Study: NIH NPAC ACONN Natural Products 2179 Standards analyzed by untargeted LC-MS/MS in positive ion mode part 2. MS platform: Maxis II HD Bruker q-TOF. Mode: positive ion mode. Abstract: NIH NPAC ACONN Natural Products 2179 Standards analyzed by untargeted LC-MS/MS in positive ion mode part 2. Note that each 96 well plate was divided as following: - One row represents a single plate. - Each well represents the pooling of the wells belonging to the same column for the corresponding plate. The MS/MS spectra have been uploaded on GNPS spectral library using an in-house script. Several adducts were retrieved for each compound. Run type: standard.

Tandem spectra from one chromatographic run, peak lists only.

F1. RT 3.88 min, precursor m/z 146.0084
70.943 9
70.959 12
71.010 9
77.988 7
86.002 34
86.994 47
87.932 8
88.001 19
90.001 11
90.947 16
91.054 7
95.009 100
95.114 9
95.999 25
97.001 16
100.122 7
102.954 10
104.015 58
107.999 12
113.022 13
114.994 7
118.904 7
118.973 6
120.962 6
125.013 6
130.968 6
134.974 7
136.918 8

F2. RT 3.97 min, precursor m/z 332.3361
88.936 3
91.054 53
91.114 3
98.975 2
105.032 7
143.931 3
143.977 2
152.989 2
179.898 3
189.136 2
194.981 2
195.007 5
197.116 2
218.909 1
234.994 2
235.046 5
240.268 36
241.269 4
245.986 2
254.923 2
273.038 1
289.962 1
298.088 4
314.076 2
324.045 2
332.333 100

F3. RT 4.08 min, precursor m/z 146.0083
76.997 20
77.987 27
86.002 16
86.044 22
86.061 14
86.993 50
90.944 17
95.009 100
95.998 21
99.000 20
104.011 15
113.016 18
116.007 16
116.908 15
118.991 19
119.934 13

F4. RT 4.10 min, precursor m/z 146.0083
70.978 15
77.991 31
86.004 10
86.974 36
86.993 61
90.948 57
94.996 52
95.998 100
104.006 79
114.911 9
116.004 26

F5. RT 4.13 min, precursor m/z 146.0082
70.956 33
72.938 23
77.001 36
77.986 52
78.087 14
85.999 30
86.064 17
86.110 22
90.948 94
94.989 33
95.008 100
95.082 17
95.117 22
95.934 13
96.002 77
104.015 50
104.073 9
108.957 18
109.022 25
125.014 26
133.960 11
138.931 24
143.921 17

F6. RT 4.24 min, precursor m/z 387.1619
291.058 1
306.089 4
307.031 1
307.095 53
308.101 7
325.108 1
387.158 100

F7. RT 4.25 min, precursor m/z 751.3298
307.095 18
308.098 3
387.158 100
388.162 22
405.168 2

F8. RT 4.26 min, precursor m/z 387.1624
143.076 3
149.094 4
149.133 3
291.080 3
306.082 4
307.094 56
308.103 2
312.180 2
325.257 5
341.071 3
359.085 4
372.128 2
377.088 3
385.299 2
387.157 100

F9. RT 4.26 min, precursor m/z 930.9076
81.070 38
207.067 14
285.114 100
286.117 18
287.119 6
297.085 6
341.068 4
359.079 20
365.178 27
366.177 7
377.092 26
378.095 4
566.238 64
566.741 49
567.239 19
567.743 4
581.186 5
583.169 8
607.171 14
625.131 5
625.181 22
626.179 10
687.219 8
705.250 18
706.247 8
785.307 30
786.307 20
787.314 7

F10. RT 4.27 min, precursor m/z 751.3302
307.096 12
387.158 100
388.162 20
389.169 2

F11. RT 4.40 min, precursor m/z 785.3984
85.065 2
109.031 1
127.040 1
209.100 1
211.096 2
212.107 1
233.080 6
234.078 1
251.086 1
252.100 1
265.144 1
273.091 1
335.148 5
336.148 1
353.148 1
437.217 2
521.279 1
539.287 20
540.290 5
541.291 1
742.739 1
759.166 1
785.398 100

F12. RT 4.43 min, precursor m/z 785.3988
81.034 1
85.063 3
109.028 2
155.085 1
211.098 4
217.085 1
233.076 1
251.096 1
335.149 4
336.148 1
337.160 1
399.799 1
437.220 2
462.053 1
521.515 1
522.269 1
527.231 1
534.769 1
539.216 1
539.286 24
540.250 1
540.292 6
580.341 1
627.452 1
667.128 1
753.001 1
783.360 1
785.397 100

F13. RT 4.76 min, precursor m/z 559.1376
73.050 2
107.060 2
172.210 2
198.003 2
208.032 2
221.077 1
224.068 1
225.042 4
226.059 2
227.036 5
229.007 1
274.970 1
289.013 1
290.002 1
290.829 1
301.028 1
301.067 1
301.094 2
303.057 1
314.904 2
323.227 1
359.069 4
373.103 1
442.386 1
473.294 2
506.003 2
541.326 1
559.136 100

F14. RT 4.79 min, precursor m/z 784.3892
81.068 9
219.066 20
237.073 4
269.082 4
297.112 56
298.118 11
377.176 100
378.181 23
379.178 3
408.211 4
784.391 10

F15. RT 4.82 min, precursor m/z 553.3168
79.021 12
91.056 6
147.120 3
153.067 4
223.065 3
225.043 3
227.027 3
251.007 5
251.048 100
252.052 9
253.056 3
261.105 3
269.058 4
285.006 5
298.985 3
307.110 69
308.114 5
325.116 3
363.173 100
364.178 21
381.177 6
419.236 74
420.242 11
437.231 3
460.103 3
475.299 54
476.301 5
497.296 3

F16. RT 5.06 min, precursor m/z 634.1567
91.056 1
135.113 1
150.023 1
151.004 1
162.138 1
170.057 1
173.216 1
213.074 1
226.043 1
266.212 1
270.061 1
271.976 1
274.960 1
302.050 1
316.945 1
334.044 1
359.076 1
361.071 1
373.114 1
381.296 1
391.982 1
397.122 1
441.953 1
472.106 1
558.401 1
571.680 1
604.166 1
634.154 100

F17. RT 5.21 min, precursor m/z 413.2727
80.951 2
101.922 4
116.980 4
119.086 7
186.941 3
189.022 3
228.087 2
242.177 2
243.952 4
261.888 2
262.936 4
277.119 3
301.143 19
302.143 6
321.884 2
345.237 3
366.379 3
372.172 3
390.808 2
413.269 100

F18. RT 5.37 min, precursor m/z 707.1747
73.046 1
82.945 1
91.047 1
91.060 1
110.064 1
165.097 1
169.053 1
225.022 1
225.063 1
227.039 1
282.064 1
285.015 1
299.058 2
300.056 1
300.085 1
301.059 1
357.052 1
359.027 1
361.024 2
371.170 2
372.102 1
432.079 1
433.110 1
441.416 1
604.753 1
641.784 1
650.426 1
707.173 100

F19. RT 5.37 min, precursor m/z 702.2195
73.046 38
91.057 43
149.048 13
164.095 18
167.056 35
207.036 9
223.065 52
224.064 13
225.041 94
226.043 15
267.000 13
281.049 20
283.043 13
285.011 29
286.016 21
297.082 18
299.063 85
300.060 23
355.069 100
356.073 28
357.071 21
359.032 54
360.037 27
371.102 61
372.098 10
429.091 37
430.090 20
445.121 31

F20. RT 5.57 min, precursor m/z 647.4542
70.063 1
97.027 1
122.068 1
162.998 1
171.064 1
234.130 1
280.963 1
298.087 1
306.378 1
311.069 1
335.256 1
405.126 1
405.187 2
407.221 1
419.285 1
423.195 4
424.215 1
442.727 1
457.241 1
466.658 1
517.335 1
535.329 11
536.273 1
536.331 3
615.333 1
621.313 1
645.363 1
647.453 100

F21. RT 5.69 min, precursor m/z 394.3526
79.020 1
107.968 1
114.065 3
118.965 2
120.082 2
132.986 4
134.096 52
152.949 2
165.018 1
201.060 3
215.065 3
226.013 3
251.166 2
293.184 1
295.224 4
308.244 3
313.183 2
322.256 1
323.256 5
327.170 2
331.184 2
394.349 100

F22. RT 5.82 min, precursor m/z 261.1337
74.939 7
91.054 6
102.913 4
102.946 5
105.034 5
110.952 4
111.030 7
116.973 5
123.039 5
124.933 5
128.066 4
136.077 5
145.066 4
146.072 6
155.953 4
156.966 4
170.998 10
180.064 7
194.014 6
196.914 4
200.040 4
202.951 6
215.886 6
228.899 4
229.910 6
230.910 7
237.999 4
261.132 100

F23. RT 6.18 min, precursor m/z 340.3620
97.065 56
98.095 35
107.852 61
107.968 72
109.099 29
111.116 79
114.091 44
133.973 47
140.139 57
158.945 24
160.941 54
175.135 60
189.002 33
206.976 41
256.261 24
260.948 26
270.925 28
284.295 100
285.089 38
291.276 29
294.306 33
298.923 45
323.348 51

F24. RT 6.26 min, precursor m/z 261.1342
91.055 4
92.949 7
93.072 3
115.962 5
118.076 4
123.040 4
131.052 3
132.967 5
145.067 4
146.076 3
152.955 3
153.875 4
154.949 7
155.090 4
155.952 6
158.072 6
164.118 7
165.003 4
170.977 4
170.996 11
172.955 4
180.996 4
189.093 3
211.889 4
217.162 3
228.889 10
238.879 4
261.132 100

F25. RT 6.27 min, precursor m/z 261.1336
73.938 44
74.953 50
91.046 30
105.072 39
107.052 82
109.100 36
111.929 34
115.967 30
119.086 35
122.058 26
122.945 34
128.067 42
132.921 27
138.051 30
147.116 27
161.096 67
176.006 30
180.990 36
184.940 25
189.079 32
194.015 100
200.994 35
210.880 25
215.889 30
233.003 46
245.148 28
246.909 32
248.895 29

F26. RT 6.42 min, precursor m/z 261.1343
79.019 6
81.067 3
92.950 9
107.046 3
110.959 3
115.965 6
117.074 3
124.940 3
133.070 4
137.060 3
154.948 3
159.058 4
161.106 5
164.109 3
170.995 22
175.959 3
176.002 3
178.986 3
179.108 4
188.955 4
192.136 4
194.011 10
220.173 6
220.867 4
228.894 10
238.880 4
258.118 5
261.131 100

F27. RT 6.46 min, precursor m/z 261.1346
79.019 3
105.041 6
116.973 4
122.941 3
131.052 4
132.058 4
139.080 8
143.083 5
145.026 7
145.067 4
147.081 4
151.111 4
152.987 4
156.965 4
161.094 5
170.994 11
172.965 5
172.993 4
183.091 8
188.114 4
189.004 4
194.013 8
205.126 4
220.885 9
228.899 4
246.079 6
251.913 8
261.131 100

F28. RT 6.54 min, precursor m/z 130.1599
93.954 16
116.974 8
118.973 5
126.971 7
130.161 100

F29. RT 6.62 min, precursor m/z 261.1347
91.124 5
92.948 14
102.944 3
105.068 9
106.063 3
125.942 3
134.090 5
134.982 4
152.983 10
153.959 10
154.970 3
154.992 4
157.042 5
161.100 6
164.073 5
166.957 3
170.991 6
175.986 5
189.094 4
190.986 3
192.875 3
220.867 4
228.873 7
237.999 5
238.882 8
245.147 4
246.914 7
261.131 100

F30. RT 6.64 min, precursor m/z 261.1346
91.057 5
105.069 2
110.954 3
115.964 3
126.940 3
131.041 4
146.075 3
149.074 3
152.985 8
153.958 2
161.098 3
173.000 5
176.004 3
178.089 3
182.940 2
184.946 2
188.087 2
188.956 1
199.061 2
210.879 7
244.107 4
248.904 3
261.132 100
